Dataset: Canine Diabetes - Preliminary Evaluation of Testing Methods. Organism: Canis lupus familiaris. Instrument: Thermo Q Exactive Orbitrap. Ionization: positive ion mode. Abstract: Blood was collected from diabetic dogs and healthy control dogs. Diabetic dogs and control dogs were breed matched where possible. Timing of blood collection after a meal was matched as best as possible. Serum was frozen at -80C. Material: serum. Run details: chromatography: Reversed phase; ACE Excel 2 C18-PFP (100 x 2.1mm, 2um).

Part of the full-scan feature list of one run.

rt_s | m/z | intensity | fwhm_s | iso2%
146 | 138.122 | 1.7e7 | 6 | -
146 | 154.083 | 1.5e7 | 5 | -
146 | 133.099 | 3.9e6 | 5 | -
147 | 87.100 | 3.8e6 | 5 | -
147 | 134.105 | 3.7e6 | 7 | -
150 | 166.072 | 1.8e6 | 5 | -
153 | 141.958 | 5.3e6 | 229 | -
169 | 258.108 | 3.3e6 | 5 | 2
170 | 139.050 | 2.7e6 | 4 | -
171 | 162.058 | 7.5e6 | 4 | -
176 | 188.128 | 3.9e6 | 6 | 1
176 | 294.154 | 1.8e6 | 5 | 2
177 | 159.969 | 3.3e6 | 206 | -
198 | 140.068 | 1.5e6 | 83 | -
200 | 182.081 | 1.3e8 | 4 | -
200 | 165.054 | 1.2e7 | 4 | -
201 | 188.101 | 7.5e6 | 4 | 1
201 | 136.075 | 7.1e6 | 5 | -
201 | 204.063 | 6.7e6 | 3 | 1
201 | 79.018 | 3.3e6 | 215 | -
201 | 123.044 | 1.6e6 | 5 | -
219 | 204.134 | 4.4e6 | 5 | -
222 | 147.047 | 3.1e6 | 5 | 5
222 | 214.107 | 1.5e6 | 5 | -
222 | 164.074 | 2.3e6 | 5 | 5
253 | 173.078 | 1.5e6 | 6 | -
260 | 205.126 | 7.8e6 | 9 | -
260 | 88.023 | 2.8e6 | 200 | -
262 | 204.123 | 7.9e7 | 9 | -
264 | 84.960 | 1.6e6 | 194 | -
268 | 143.997 | 2.4e6 | 243 | -
310 | 102.970 | 2.8e6 | 197 | -
348 | 229.154 | 2.2e6 | 5 | 1
352 | 198.209 | 3.5e7 | 5 | -
353 | 132.475 | 1.8e7 | 4 | -
353 | 395.410 | 2.6e6 | 5 | -
353 | 182.985 | 3.0e6 | 70 | -
356 | 174.123 | 3.6e6 | 3 | -
356 | 202.179 | 2.1e6 | 2 | -
364 | 248.149 | 2.0e6 | 2 | 2
